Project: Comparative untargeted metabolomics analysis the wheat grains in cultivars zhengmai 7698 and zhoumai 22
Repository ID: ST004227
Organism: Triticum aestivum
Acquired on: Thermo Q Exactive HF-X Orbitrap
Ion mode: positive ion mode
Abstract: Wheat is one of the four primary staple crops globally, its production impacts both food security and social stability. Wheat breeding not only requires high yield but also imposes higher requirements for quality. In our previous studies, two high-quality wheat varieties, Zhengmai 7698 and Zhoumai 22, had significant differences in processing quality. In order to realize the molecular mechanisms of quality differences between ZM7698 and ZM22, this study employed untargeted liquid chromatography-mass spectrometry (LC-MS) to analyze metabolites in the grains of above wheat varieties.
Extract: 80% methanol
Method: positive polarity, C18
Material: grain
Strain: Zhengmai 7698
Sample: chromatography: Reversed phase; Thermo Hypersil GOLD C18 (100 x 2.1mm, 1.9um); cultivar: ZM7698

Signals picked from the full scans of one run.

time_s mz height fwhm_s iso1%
666 736.5329 8.1e7 6 43
666 655.4917 7.6e7 13 -
667 730.5376 1.1e8 13 45
667 781.1874 2.7e7 5 76
670 961.5851 2.9e8 6 57
670 772.5844 3.8e7 16 49
670 656.4954 3.2e7 13 -
671 397.3827 2.9e7 11 33
672 306.2789 2.2e8 8 23
672 671.4855 9.5e7 6 44
674 801.5476 2.2e9 8 50
674 337.2735 8.8e7 9 24
674 817.5211 3.2e7 9 55
674 796.5925 3.2e7 8 56
674 375.3256 2.6e7 5 30
675 617.5129 3.3e8 10 43
675 641.5070 1.6e8 19 39
675 734.5688 4.0e7 11 44
675 329.2425 2.9e7 5 20
675 782.2833 3.2e7 6 31
676 565.5663 4.9e7 10 39
680 758.5685 2.4e9 17 48
680 673.5008 2.0e8 5 43
680 587.5482 1.5e8 13 39
680 721.4774 3.1e7 13 51
681 780.5504 1.1e9 13 48
681 848.5381 9.5e7 10 48
682 312.3258 2.0e8 5 21
682 334.3078 1.3e8 5 22
684 149.0121 7.0e7 38 -
686 967.6275 4.0e7 13 -
688 133.0345 1.2e8 12 -
688 965.6165 1.8e8 8 58
689 756.5534 4.6e7 13 45
690 116.9861 3.5e8 2 -
691 491.2947 3.3e7 8 58
691 134.9965 7.5e7 3 -
692 409.3288 5.9e7 5 26
692 647.4856 3.3e7 7 41
693 777.5424 3.1e7 11 96
693 360.3232 7.8e8 5 24
693 338.3414 4.4e8 6 25
693 399.2634 9.1e7 17 -
693 617.5114 7.9e7 10 43
694 422.2939 1.9e8 5 26
695 134.9965 1.4e8 4 -
695 641.5113 1.8e8 10 43
696 398.7617 1.9e8 17 -
696 463.7408 3.3e7 19 49
696 478.3293 3.1e7 23 26
696 133.0346 1.1e8 3 -
697 134.9964 1.8e8 2 -
699 738.5489 9.0e7 8 46
700 377.7606 8.9e7 10 47
700 637.4802 7.2e7 11 43
700 167.0228 1.3e8 14 -
700 262.9926 2.7e7 24 -
701 135.0329 1.9e8 22 4
701 103.0070 1.6e8 20 3
703 376.9017 8.2e7 15 7
703 399.7694 8.0e7 15 47
703 103.9785 4.9e7 22 -
703 474.8335 2.7e7 15 -
703 246.9437 4.9e8 17 5
703 278.9700 3.2e8 19 7
703 264.9545 9.1e7 18 -
703 214.9178 7.6e7 17 4
703 506.8598 2.9e7 15 11
704 408.9279 4.7e7 16 -
704 117.9895 4.3e7 17 -
705 134.9965 2.4e8 18 -
705 151.0053 1.0e8 5 -
705 153.0050 7.6e7 17 -
706 121.0174 8.8e7 20 -
706 649.5014 3.3e7 9 -
706 136.0043 1.1e8 22 -
706 479.2199 3.7e7 16 51
708 433.3442 5.1e7 9 30
709 118.9798 1.8e8 2 -
709 132.9584 7.8e7 8 -
711 151.0052 1.4e8 9 -
711 132.9584 9.0e7 5 -
712 118.9797 1.7e8 2 -
714 121.0174 5.1e7 6 -
